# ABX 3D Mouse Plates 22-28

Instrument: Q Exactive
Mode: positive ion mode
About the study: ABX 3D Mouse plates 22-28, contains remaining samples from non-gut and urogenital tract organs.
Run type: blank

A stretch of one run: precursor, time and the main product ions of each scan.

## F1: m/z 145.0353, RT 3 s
145.0356 ... 1
126.9553 ... 3
122.0194 ... 100
121.9662 ... 13
118.9675 ... 1
104.0088 ... 5
103.9556 ... 1
98.9866 ... 1
97.0077 ... 6
84.9599 ... 10
78.9973 ... 1
62.9295 ... 2

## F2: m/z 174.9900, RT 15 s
158.0275 ... 48
151.9375 ... 100
130.0320 ... 56
111.8469 ... 55

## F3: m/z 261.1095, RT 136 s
261.1095 ... 100
256.8866 ... 11
238.8779 ... 19
217.9006 ... 7
205.0166 ... 6
199.8917 ... 5
176.1076 ... 5
159.8653 ... 5
84.9598 ... 11
61.0506 ... 4
58.0657 ... 4
57.9353 ... 9

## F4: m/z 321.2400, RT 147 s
321.2394 ... 80
299.0615 ... 100
283.0311 ... 17
281.0513 ... 20
274.8544 ... 4
270.2567 ... 3
256.8433 ... 4
243.0655 ... 3
86.0608 ... 2

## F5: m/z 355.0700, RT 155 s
355.0714 ... 46
313.2912 ... 18
285.0099 ... 67
131.0892 ... 33
117.0734 ... 25
113.9638 ... 21
95.0161 ... 47
93.0368 ... 28
91.0575 ... 100
79.0214 ... 24
77.0056 ... 17
75.0263 ... 20
73.0472 ... 62
61.0109 ... 31

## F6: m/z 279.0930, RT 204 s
279.0934 ... 100
237.7551 ... 5
222.0440 ... 5
219.0569 ... 22
200.7917 ... 5
137.9190 ... 5
95.0856 ... 4
74.8902 ... 5
51.0727 ... 4

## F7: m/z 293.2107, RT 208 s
293.2110 ... 100
235.2021 ... 4
223.8000 ... 5
168.8303 ... 4
154.0147 ... 4
115.9641 ... 12
96.0477 ... 5
84.8723 ... 5
65.9567 ... 5
61.0360 ... 4
60.0772 ... 4

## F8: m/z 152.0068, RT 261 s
134.0718 ... 4
133.9750 ... 8
115.9642 ... 8
111.0206 ... 16
110.0719 ... 6
109.0761 ... 4
100.0140 ... 17
98.0071 ... 6
97.0099 ... 35
89.0023 ... 8
88.0044 ... 100
83.0609 ... 5
78.9994 ... 6

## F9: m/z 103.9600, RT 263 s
101.0630 ... 3
62.9296 ... 100
60.0813 ... 5

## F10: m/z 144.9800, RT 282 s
144.9823 ... 6
131.9617 ... 2
121.9663 ... 100
120.9649 ... 3
118.9675 ... 2
116.9721 ... 1
103.9557 ... 14
62.9295 ... 18

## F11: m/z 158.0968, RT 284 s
158.0968 ... 100
118.9679 ... 2
117.9595 ... 19
115.9644 ... 7
102.0916 ... 4
90.9767 ... 18
76.9333 ... 4

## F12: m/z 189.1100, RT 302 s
173.0833 ... 17
172.0876 ... 100
148.0872 ... 64
147.0930 ... 16
135.9486 ... 13
107.0605 ... 29
106.9054 ... 13
102.9190 ... 13
79.9713 ... 11

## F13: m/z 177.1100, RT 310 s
136.0872 ... 100
134.0710 ... 21
88.0216 ... 23
65.0319 ... 21
57.0138 ... 15

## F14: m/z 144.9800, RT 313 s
144.9823 ... 5
131.9617 ... 1
122.9705 ... 1
121.9662 ... 100
103.9556 ... 13
62.9295 ... 18

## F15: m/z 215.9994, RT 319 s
173.9891 ... 44
164.8163 ... 4
164.1363 ... 4
118.1116 ... 3
87.9771 ... 100

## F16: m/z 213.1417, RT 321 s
213.1418 ... 100
201.8492 ... 4
197.1100 ... 6
195.1314 ... 19
179.1007 ... 6
145.0430 ... 39
129.0479 ... 23
121.9563 ... 5
92.8919 ... 5
74.9897 ... 4
50.9467 ... 3

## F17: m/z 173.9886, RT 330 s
132.0808 ... 100
118.9679 ... 94

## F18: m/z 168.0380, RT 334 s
135.9701 ... 18
127.9679 ... 5
126.1023 ... 7
126.0663 ... 6
125.0908 ... 6
125.0823 ... 22
118.9679 ... 30
117.9596 ... 100
104.9517 ... 5
86.9415 ... 13
86.0602 ... 4
59.0610 ... 4

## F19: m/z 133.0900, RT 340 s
123.9645 ... 99
118.9672 ... 6
117.9596 ... 13
110.0601 ... 5
105.9534 ... 6
99.0058 ... 9
98.0074 ... 34
90.0009 ... 18
89.0598 ... 29
89.0020 ... 75
64.9277 ... 100
62.9295 ... 6
59.9308 ... 4
57.0482 ... 3

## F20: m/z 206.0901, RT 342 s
206.0908 ... 23
189.0910 ... 10
184.0021 ... 16
165.9909 ... 9
165.1132 ... 10
164.1188 ... 11
164.0818 ... 6
149.0597 ... 6
133.9747 ... 27
123.0439 ... 16
116.0528 ... 7
115.9641 ... 100
113.9639 ... 16
58.0656 ... 24

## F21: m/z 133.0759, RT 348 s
133.0761 ... 22
123.9645 ... 84
122.9700 ... 4
121.9662 ... 2
110.0601 ... 7
105.9539 ... 11
92.0497 ... 2
89.0021 ... 1
82.9378 ... 2
64.9277 ... 100
62.9295 ... 8

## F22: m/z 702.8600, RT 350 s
367.0746 ... 2
362.9276 ... 15
294.9385 ... 7
226.9518 ... 100
158.9642 ... 67
91.9121 ... 3
90.9767 ... 57
87.9772 ... 2

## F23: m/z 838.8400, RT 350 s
631.8663 ... 3
624.6996 ... 3
504.3188 ... 3
430.9174 ... 6
367.8543 ... 3
362.9272 ... 17
327.0295 ... 3
294.9372 ... 3
248.7551 ... 3
226.9519 ... 100
184.0726 ... 21
158.9641 ... 47
99.1324 ... 3
90.9769 ... 49

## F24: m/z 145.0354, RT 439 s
145.0350 ... 1
126.9557 ... 3
122.0194 ... 100
121.9664 ... 16
118.9672 ... 1
104.0087 ... 5
103.9558 ... 1
102.9705 ... 2
97.0077 ... 6
84.9599 ... 15
78.9971 ... 1
62.9295 ... 1

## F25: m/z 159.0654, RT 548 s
159.0656 ... 20
153.9563 ... 25
146.9617 ... 39
135.9454 ... 48
131.9744 ... 23
128.9508 ... 100
125.9609 ... 23
113.9639 ... 77
107.9505 ... 31
90.9479 ... 56
88.9684 ... 12
72.9375 ... 81
57.0339 ... 45
55.9349 ... 87

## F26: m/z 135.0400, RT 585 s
117.0201 ... 14
107.9506 ... 23
107.0492 ... 100
90.9478 ... 23
89.9396 ... 11
76.9334 ... 13
72.9375 ... 59
60.9150 ... 10
55.9350 ... 62

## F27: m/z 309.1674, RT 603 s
309.1674 ... 100
263.0730 ... 7
125.8698 ... 6
116.1444 ... 7
62.9321 ... 6
51.0264 ... 5

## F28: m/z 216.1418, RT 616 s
216.1421 ... 100
192.9101 ... 3
176.1466 ... 13
151.9380 ... 29
133.9283 ... 16
98.8570 ... 2
92.0528 ... 22
55.9412 ... 2

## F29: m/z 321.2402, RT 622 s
321.2405 ... 100
289.8293 ... 6
286.8081 ... 6
274.8549 ... 25
225.0943 ... 5
219.7546 ... 5
197.9402 ... 6
186.9611 ... 4
170.1360 ... 5
155.8231 ... 5
73.0486 ... 5

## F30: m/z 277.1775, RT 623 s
277.1776 ... 100
272.8559 ... 10
198.8551 ... 7
72.9378 ... 6
59.9160 ... 6
